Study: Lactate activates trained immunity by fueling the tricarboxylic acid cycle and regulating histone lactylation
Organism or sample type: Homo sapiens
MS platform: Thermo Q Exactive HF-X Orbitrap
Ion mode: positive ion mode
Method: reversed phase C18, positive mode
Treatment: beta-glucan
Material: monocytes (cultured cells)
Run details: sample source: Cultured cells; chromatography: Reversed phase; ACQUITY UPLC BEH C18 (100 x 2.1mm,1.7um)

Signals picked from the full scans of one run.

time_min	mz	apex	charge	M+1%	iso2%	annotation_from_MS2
9.49	666.3974	2.2e5	1	35	-
9.49	748.4381	2.1e5	1	46	-
9.49	646.3708	1.9e5	1	34	-
9.52	838.5574	3.8e5	1	49	-
9.52	981.5921	3.2e5	1	59	18
9.52	670.4066	3.0e5	-	-	-
9.52	704.4121	2.1e5	1	42	-
9.55	991.6684	1.3e8	1	54	17	C48H101N2O14P2+
9.55	1017.6849	2.1e7	1	56	18
9.55	949.6221	7.7e6	1	51	-
9.55	1041.6856	2.6e6	1	58	-
9.55	1023.6379	1.8e6	1	53	20
9.55	971.6056	1.4e6	-	-	-
9.55	1031.6388	5.2e5	-	-	-
9.58	1013.6511	6.2e6	1	51	-	C48H100N2NaO14P2+
9.58	770.9633	1.6e6	2	90	-
9.58	658.5087	6.8e5	1	38	-
9.58	702.5342	4.8e5	1	40	-
9.58	668.4123	4.4e5	-	-	-
9.58	770.4640	4.2e5	-	-	-
9.58	765.9852	3.8e5	2	81	-
9.60	975.6399	2.8e6	1	54	17
9.60	1039.6689	1.1e6	1	57	-
9.60	997.6222	9.3e5	1	51	-
9.63	1043.7012	2.5e7	1	57	-
9.63	1002.6574	2.3e6	1	33	8
9.63	880.5687	4.9e5	-	-	-
9.66	708.4432	4.5e5	-	-	-
9.66	730.4263	2.4e5	1	37	-
9.69	646.4069	3.1e6	1	37	-
9.69	666.4344	4.5e5	-	-	-
9.69	910.5417	4.1e5	1	55	-
9.69	866.5887	4.0e5	1	61	-
9.69	688.4164	3.1e5	1	43	-
9.72	668.3891	1.2e6	1	37	-
9.72	648.4233	8.6e5	1	44	-
9.72	670.4057	4.7e5	1	37	-
9.72	736.4381	2.2e5	-	-	-
9.72	716.5504	2.0e5	-	-	-
9.75	650.4384	8.2e5	-	-	-
9.75	672.4226	6.1e5	1	38	-
9.75	715.4429	5.0e5	-	-	-
9.75	716.4478	3.9e5	-	-	-
9.75	704.4476	3.6e5	1	38	-
9.75	672.5250	3.3e5	1	40	-
9.75	694.4039	3.1e5	-	-	-
9.75	714.4316	2.0e5	-	-	-
9.78	838.6297	2.2e7	1	53	15
9.78	862.6302	4.5e6	1	57	17
9.78	870.5468	2.4e6	1	48	-
9.78	746.5688	2.1e6	1	49	11
9.78	872.5617	1.5e6	1	48	-
9.78	680.4125	1.5e6	1	40	43
9.78	660.4227	1.4e6	1	38	-
9.78	868.5310	1.1e6	1	49	-
9.78	649.5157	1.1e6	1	43	9
9.78	812.6153	9.3e5	1	56	12	PC 38:3, C46H86NO8P [M+H]+
9.78	822.6360	9.0e5	1	57	17
9.78	886.5422	8.5e5	1	50	-
9.78	840.5731	8.2e5	1	50	-
9.78	884.5257	6.7e5	1	51	-
9.78	800.6150	6.6e5	1	51	-	C45H87NO8P+
9.78	834.5998	6.5e5	1	51	-
9.78	778.5732	6.3e5	1	46	-
9.78	691.4411	6.2e5	1	69	21
9.78	848.5617	5.6e5	1	53	-
9.78	846.5465	5.2e5	1	50	-
9.78	828.5022	5.1e5	1	42	-
9.78	888.5574	4.9e5	1	49	-
9.78	694.4271	4.9e5	1	52	-
9.78	930.5691	4.6e5	1	53	-
9.78	748.4743	4.6e5	-	-	-
9.78	894.5832	4.3e5	-	-	-
9.78	662.4391	4.0e5	-	-	-
9.78	776.4689	3.9e5	1	40	-
9.78	830.5182	3.8e5	1	57	-
9.78	746.4593	3.8e5	1	37	-
9.78	706.4276	3.6e5	1	39	-
9.78	652.4180	3.4e5	1	35	-
9.78	870.5123	3.4e5	1	49	-
9.78	732.4431	3.2e5	1	43	-
9.78	722.4593	3.1e5	-	-	-
9.78	928.5516	3.0e5	1	52	-
9.78	836.6156	2.9e5	-	-	-
9.78	932.5852	2.8e5	-	-	-
9.78	678.3969	2.8e5	-	-	-
9.78	826.4857	2.7e5	1	46	-
9.78	872.5258	2.7e5	1	57	-
9.78	946.5628	2.6e5	1	49	-
9.78	786.5997	2.5e5	1	55	-
9.78	754.5727	2.4e5	-	-	-
9.78	760.5829	2.3e5	1	51	-
9.78	888.5213	2.2e5	1	50	-
9.78	676.4536	2.1e5	-	-	-
9.78	760.4747	2.1e5	-	-	-
9.78	692.4115	2.0e5	-	-	-
9.78	944.5471	1.9e5	1	66	-
9.78	815.6990	1.9e5	-	-	-
9.81	759.6357	1.3e7	1	48	12	SM 38:1;O2, C43H87N2O6P [M+H]+
9.81	762.5987	8.4e6	1	46	13	PC 34:0, C42H84NO8P [M+H]+
